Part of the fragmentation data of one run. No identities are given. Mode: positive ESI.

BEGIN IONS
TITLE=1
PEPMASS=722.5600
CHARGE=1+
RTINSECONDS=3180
146.982 4
184.073 100
185.077 26
186.077 11
END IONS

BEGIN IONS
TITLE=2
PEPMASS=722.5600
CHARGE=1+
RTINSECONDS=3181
183.965 100
184.960 34
185.965 13
362.216 10
364.198 5
598.484 26
END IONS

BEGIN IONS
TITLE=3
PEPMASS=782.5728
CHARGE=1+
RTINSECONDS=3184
184.012 100
722.538 17
723.492 14
END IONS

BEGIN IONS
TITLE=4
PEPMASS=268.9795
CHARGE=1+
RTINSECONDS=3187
109.095 4
123.111 5
127.134 5
191.200 5
209.116 4
213.034 5
223.209 8
233.169 20
250.098 6
251.137 100
252.132 7
END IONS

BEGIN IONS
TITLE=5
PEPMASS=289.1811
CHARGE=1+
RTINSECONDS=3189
106.083 51
107.083 19
135.171 4
151.092 7
161.105 6
163.025 5
165.081 6
177.095 14
179.090 10
200.182 14
205.190 8
211.205 6
213.250 10
219.122 8
228.243 18
229.062 22
230.164 24
231.138 9
234.150 7
235.286 4
243.199 9
244.120 18
247.138 4
253.281 16
271.140 100
273.024 57
END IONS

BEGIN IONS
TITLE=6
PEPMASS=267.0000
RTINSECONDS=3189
169.087 1
211.148 1
250.968 2
251.976 1
266.999 100
END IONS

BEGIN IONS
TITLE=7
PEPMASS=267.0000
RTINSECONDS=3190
109.111 6
121.132 5
123.140 20
151.187 7
155.159 9
157.045 5
165.129 6
169.131 27
171.164 11
173.170 7
179.180 7
183.166 10
185.129 6
189.178 5
191.129 6
197.240 8
203.231 5
206.159 5
207.228 13
209.178 12
211.174 32
221.139 11
225.140 18
231.209 12
248.241 11
249.188 100
250.117 10
251.049 5
END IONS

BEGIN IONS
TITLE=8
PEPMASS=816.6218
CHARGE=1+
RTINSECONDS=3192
184.074 26
579.149 6
629.680 5
630.791 7
631.665 99
675.631 100
756.605 6
757.596 7
758.658 48
798.677 16
END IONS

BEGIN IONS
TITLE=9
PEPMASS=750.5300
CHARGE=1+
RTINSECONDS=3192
364.294 77
365.271 100
366.240 46
385.280 20
386.282 38
387.283 30
609.595 5
732.578 39
END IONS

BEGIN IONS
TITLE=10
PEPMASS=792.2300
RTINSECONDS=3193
184.032 100
185.027 18
550.383 5
551.426 10
606.621 7
650.592 25
651.589 78
652.204 5
END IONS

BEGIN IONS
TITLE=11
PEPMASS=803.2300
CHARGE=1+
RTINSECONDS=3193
183.994 100
382.081 24
383.108 30
416.148 23
548.340 15
549.310 18
562.773 29
564.108 57
565.943 29
601.874 14
618.652 26
620.501 15
638.237 40
652.504 16
654.165 34
661.616 45
677.541 21
679.476 45
683.616 18
698.157 15
743.522 80
744.599 84
745.642 50
759.515 37
770.808 14
784.701 98
785.703 72
786.684 16
END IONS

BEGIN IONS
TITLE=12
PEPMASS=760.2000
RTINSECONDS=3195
183.988 100
184.966 15
355.025 19
371.034 21
END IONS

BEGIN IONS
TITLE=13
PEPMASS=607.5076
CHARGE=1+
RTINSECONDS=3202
279.229 77
495.296 8
551.351 100
589.548 16
590.562 7
END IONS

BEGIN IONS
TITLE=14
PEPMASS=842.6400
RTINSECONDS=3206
184.057 7
306.009 10
655.589 8
656.666 11
657.648 100
659.557 5
701.608 41
744.717 5
783.593 53
784.693 6
824.769 21
END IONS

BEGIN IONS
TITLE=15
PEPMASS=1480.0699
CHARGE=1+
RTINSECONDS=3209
690.827 6
720.609 59
721.637 100
722.594 36
734.573 14
735.626 10
746.696 10
747.704 9
748.510 5
758.568 79
759.585 85
760.634 71
772.593 12
773.741 11
774.596 8
790.618 15
807.721 4
903.642 8
904.733 8
905.573 4
942.807 15
943.666 7
1421.216 18
END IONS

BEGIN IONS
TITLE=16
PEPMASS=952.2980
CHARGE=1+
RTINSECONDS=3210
266.941 12
281.080 16
324.905 4
341.030 15
355.057 56
371.096 32
429.100 100
445.239 28
503.245 10
519.183 9
651.312 8
889.069 45
934.649 8
END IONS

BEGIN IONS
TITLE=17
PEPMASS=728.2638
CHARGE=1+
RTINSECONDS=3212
355.030 5
371.058 10
429.043 4
445.091 12
487.226 40
488.181 11
545.486 8
547.568 7
607.486 6
608.571 4
629.530 100
630.500 71
668.539 12
669.444 63
END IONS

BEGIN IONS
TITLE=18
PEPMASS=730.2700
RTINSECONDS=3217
184.073 39
266.284 100
END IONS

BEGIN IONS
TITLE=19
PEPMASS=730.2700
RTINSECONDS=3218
184.046 30
266.270 100
268.311 10
420.370 5
589.663 6
631.577 5
670.484 18
671.611 4
712.699 5
END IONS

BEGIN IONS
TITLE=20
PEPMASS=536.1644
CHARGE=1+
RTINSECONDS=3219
147.066 5
149.045 57
167.055 12
221.084 13
223.064 11
225.043 5
239.095 6
281.051 82
299.062 100
326.966 7
341.018 11
344.977 25
359.029 17
415.037 47
END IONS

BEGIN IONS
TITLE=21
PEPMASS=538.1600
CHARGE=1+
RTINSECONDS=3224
147.065 7
149.045 89
150.043 12
151.042 22
167.055 20
169.052 6
221.084 14
223.065 13
225.059 8
239.095 8
281.051 69
282.051 34
283.048 79
299.062 90
300.062 39
301.059 100
328.963 9
341.018 5
343.016 15
344.975 12
345.976 9
346.974 33
359.030 7
361.026 21
415.036 10
416.037 13
417.035 83
505.106 6
END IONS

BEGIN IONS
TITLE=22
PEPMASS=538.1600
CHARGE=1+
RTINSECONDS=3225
281.048 8
282.008 4
283.046 13
505.128 37
520.534 9
521.156 100
END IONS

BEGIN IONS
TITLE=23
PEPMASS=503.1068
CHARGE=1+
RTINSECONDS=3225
147.065 7
149.045 100
167.055 20
221.084 23
239.095 10
281.051 60
299.062 72
326.966 13
341.018 14
344.977 41
359.028 18
415.037 38
END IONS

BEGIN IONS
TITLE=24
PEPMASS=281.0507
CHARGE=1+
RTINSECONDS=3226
105.005 6
123.069 11
125.103 6
151.005 6
169.124 7
183.229 7
187.069 6
207.067 6
209.007 10
210.188 5
217.265 4
221.068 17
235.120 15
238.241 5
245.217 13
262.287 14
263.246 100
264.273 17
265.227 12
END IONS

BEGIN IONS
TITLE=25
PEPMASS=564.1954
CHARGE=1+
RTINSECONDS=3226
234.050 14
251.851 13
264.224 9
341.023 16
342.102 21
401.061 13
423.328 17
424.080 25
443.380 9
445.202 100
446.420 10
465.385 12
473.432 13
474.997 20
476.084 69
485.914 12
486.757 18
490.430 9
502.963 14
504.582 27
506.466 24
518.543 24
519.417 69
529.476 12
532.513 11
545.628 40
546.557 82
547.365 76
END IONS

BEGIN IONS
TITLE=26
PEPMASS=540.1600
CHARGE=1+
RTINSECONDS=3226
149.045 64
150.043 12
151.041 41
167.055 12
169.052 9
221.083 9
223.079 12
225.060 9
281.051 18
282.052 21
283.048 70
284.049 23
285.046 26
299.061 24
300.063 26
301.058 100
302.060 29
303.056 39
343.017 7
345.011 7
346.974 21
347.973 9
348.972 15
361.025 13
363.025 10
417.034 19
418.034 16
419.032 56
END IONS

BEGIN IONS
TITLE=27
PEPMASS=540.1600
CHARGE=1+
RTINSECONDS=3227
283.055 11
284.015 4
285.018 5
507.136 37
522.274 5
523.163 100
END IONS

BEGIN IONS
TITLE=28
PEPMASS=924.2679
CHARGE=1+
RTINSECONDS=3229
273.037 5
281.071 5
300.132 6
355.113 19
429.200 32
503.200 7
545.444 5
546.400 5
625.595 4
642.703 5
700.664 5
707.725 7
713.588 5
718.384 5
741.728 5
773.705 8
810.682 6
822.945 4
852.881 7
861.751 12
864.565 20
865.652 9
870.446 5
880.523 7
889.247 100
889.964 8
906.082 4
906.726 29
END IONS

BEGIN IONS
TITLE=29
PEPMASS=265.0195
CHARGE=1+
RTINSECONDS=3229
100.123 4
111.084 12
125.091 10
136.170 5
137.173 6
142.992 4
145.108 5
147.081 5
149.082 9
151.175 11
153.118 7
164.170 5
167.147 9
175.061 4
181.118 9
188.896 8
195.140 5
203.252 6
205.158 13
209.163 5
219.099 9
223.056 16
226.165 6
229.130 8
246.195 23
247.237 100
255.101 6
END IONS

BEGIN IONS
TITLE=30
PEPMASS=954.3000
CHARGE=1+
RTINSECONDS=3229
266.982 17
281.003 22
341.293 20
343.020 17
352.873 12
355.047 51
356.164 48
357.043 63
371.116 12
372.242 14
429.159 73
430.209 18
431.069 70
445.156 22
446.150 22
505.122 18
521.260 22
579.229 19
595.144 20
622.398 14
651.118 13
653.208 27
778.683 15
792.780 22
806.884 15
891.273 100
936.087 36
936.950 25
END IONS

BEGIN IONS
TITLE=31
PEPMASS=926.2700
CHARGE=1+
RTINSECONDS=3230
268.021 11
280.968 17
327.022 13
355.016 15
356.244 10
357.221 36
404.452 13
429.255 22
430.159 31
447.254 26
500.403 23
503.343 15
536.302 12
542.502 12
618.366 12
628.669 16
654.655 14
707.683 10
719.263 16
727.688 14
805.720 18
837.863 27
852.440 10
864.801 12
890.108 14
891.214 100
908.256 84
908.907 26
END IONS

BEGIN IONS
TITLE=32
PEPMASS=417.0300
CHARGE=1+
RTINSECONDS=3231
328.963 28
344.975 13
345.978 15
346.974 100
401.001 5
417.034 80
END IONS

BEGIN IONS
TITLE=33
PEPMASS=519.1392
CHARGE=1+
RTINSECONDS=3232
147.065 5
149.045 65
167.055 13
221.084 12
223.063 8
225.043 9
239.095 5
281.051 78
299.062 100
326.965 10
341.018 9
344.976 33
359.029 13
415.036 22
END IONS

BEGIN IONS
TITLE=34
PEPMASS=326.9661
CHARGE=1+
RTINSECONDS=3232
98.984 2
296.915 1
311.941 2
326.965 100
END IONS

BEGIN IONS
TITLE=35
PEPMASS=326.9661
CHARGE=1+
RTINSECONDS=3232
175.031 5
249.747 4
250.973 100
253.195 8
285.235 6
290.151 5
291.339 4
308.191 6
309.228 9
END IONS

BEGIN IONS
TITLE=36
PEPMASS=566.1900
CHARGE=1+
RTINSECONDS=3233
177.009 5
311.060 100
448.929 6
469.201 5
503.298 7
505.326 7
506.791 5
509.310 5
510.368 4
520.508 4
521.385 19
524.564 5
547.709 7
548.575 11
END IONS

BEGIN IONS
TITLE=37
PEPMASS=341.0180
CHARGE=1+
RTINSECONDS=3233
324.987 36
341.018 100
END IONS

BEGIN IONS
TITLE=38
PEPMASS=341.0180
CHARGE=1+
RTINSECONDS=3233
139.136 7
263.266 6
267.292 6
281.223 29
285.331 16
299.267 6
305.244 7
310.338 5
322.287 23
323.293 27
324.945 100
326.059 63
END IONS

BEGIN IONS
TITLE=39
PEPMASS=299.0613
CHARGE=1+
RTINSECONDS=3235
248.981 100
257.925 48
292.121 44
296.129 48
END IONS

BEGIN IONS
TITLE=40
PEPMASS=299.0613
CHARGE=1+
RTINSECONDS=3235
125.006 6
171.080 6
173.193 9
177.171 4
199.128 18
210.175 5
236.148 5
239.112 36
241.253 5
253.191 15
254.153 12
257.251 7
257.978 4
263.261 14
271.275 9
281.186 100
283.076 19
END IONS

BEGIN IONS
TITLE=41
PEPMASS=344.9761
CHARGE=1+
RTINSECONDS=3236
132.986 7
135.127 10
137.066 12
152.130 16
198.922 13
208.201 11
228.243 11
253.160 29
255.312 11
271.166 32
275.294 10
281.266 12
282.330 17
283.216 7
284.293 11
285.291 16
287.096 22
288.311 23
291.355 15
299.214 67
300.318 18
303.206 38
304.042 19
326.358 24
327.332 100
327.961 36
328.935 63
335.871 20
END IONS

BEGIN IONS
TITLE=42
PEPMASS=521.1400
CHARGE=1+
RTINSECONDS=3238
281.018 23
282.013 12
283.008 30
503.438 4
505.081 100
END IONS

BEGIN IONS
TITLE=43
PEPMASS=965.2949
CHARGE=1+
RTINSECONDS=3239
422.365 9
519.395 10
548.201 13
650.751 9
651.567 13
728.305 9
758.142 17
782.899 13
783.760 11
802.116 14
807.591 13
819.572 30
825.489 11
840.152 11
841.679 17
867.995 14
869.551 11
883.755 11
885.101 14
888.641 16
894.569 10
901.923 9
907.545 12
929.570 15
932.413 13
947.179 53
947.890 100
948.799 32
END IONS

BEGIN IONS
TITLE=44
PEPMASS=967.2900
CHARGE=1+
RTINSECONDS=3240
203.238 23
385.394 27
574.428 37
622.568 30
624.726 23
630.997 23
652.548 38
659.793 28
675.526 26
680.228 39
683.614 24
727.433 34
755.805 50
768.674 22
784.578 45
800.142 26
805.733 31
826.824 28
865.235 35
866.474 27
896.605 39
907.658 33
921.764 35
931.070 24
937.811 23
949.068 98
949.752 100
950.578 33
END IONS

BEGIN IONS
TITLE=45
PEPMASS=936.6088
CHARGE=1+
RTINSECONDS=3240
354.074 9
400.056 10
468.229 16
489.404 16
577.750 9
585.577 17
611.364 11
624.281 9
633.775 9
683.536 12
751.735 16
795.645 15
817.222 17
832.642 21
836.459 10
838.805 11
848.512 12
855.907 15
860.573 19
866.649 10
874.475 18
876.605 17
878.616 57
892.632 11
900.697 14
904.523 11
918.579 100
919.752 20
END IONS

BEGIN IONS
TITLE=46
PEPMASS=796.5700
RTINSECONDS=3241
183.980 56
412.284 6
505.276 4
655.551 24
673.565 11
753.549 100
END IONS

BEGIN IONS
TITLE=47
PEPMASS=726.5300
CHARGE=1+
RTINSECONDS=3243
361.312 16
362.312 32
363.302 22
364.288 69
365.268 100
366.282 56
708.573 35
END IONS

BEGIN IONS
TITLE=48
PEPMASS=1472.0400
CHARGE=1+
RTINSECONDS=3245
598.646 6
704.527 6
706.650 98
720.713 9
748.575 6
754.494 5
756.731 8
766.656 100
767.750 10
777.483 7
780.828 33
782.480 5
855.780 11
905.546 5
1018.707 8
1174.891 5
1350.665 4
1454.107 10
END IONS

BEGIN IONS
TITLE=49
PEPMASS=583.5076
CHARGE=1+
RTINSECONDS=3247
201.131 5
203.105 8
267.202 7
269.153 21
271.303 5
277.210 8
279.221 100
285.123 15
287.173 7
297.270 5
425.409 6
491.445 16
509.524 13
547.574 6
565.501 42
END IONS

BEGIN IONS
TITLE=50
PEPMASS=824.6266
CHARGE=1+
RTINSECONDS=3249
184.003 52
184.994 9
544.403 4
627.638 17
639.579 16
641.706 7
683.687 9
742.432 8
743.630 7
764.587 9
765.583 41
766.628 100
781.666 4
788.599 5
806.748 35
807.675 11
END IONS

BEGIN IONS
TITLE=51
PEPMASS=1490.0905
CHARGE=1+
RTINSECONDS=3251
706.636 36
707.732 26
717.688 5
720.623 7
731.758 5
732.630 96
733.661 78
747.741 10
758.701 93
759.743 100
760.680 15
772.726 11
773.766 8
774.625 5
784.748 22
785.665 24
844.781 7
908.692 5
915.635 13
916.712 6
941.822 8
942.912 30
943.760 13
1432.003 11
END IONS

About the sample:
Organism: Mus musculus
Mass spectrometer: LTQ Orbitrap Velos
Time: 2 days
Method: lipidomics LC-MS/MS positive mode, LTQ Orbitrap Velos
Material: lung
Study: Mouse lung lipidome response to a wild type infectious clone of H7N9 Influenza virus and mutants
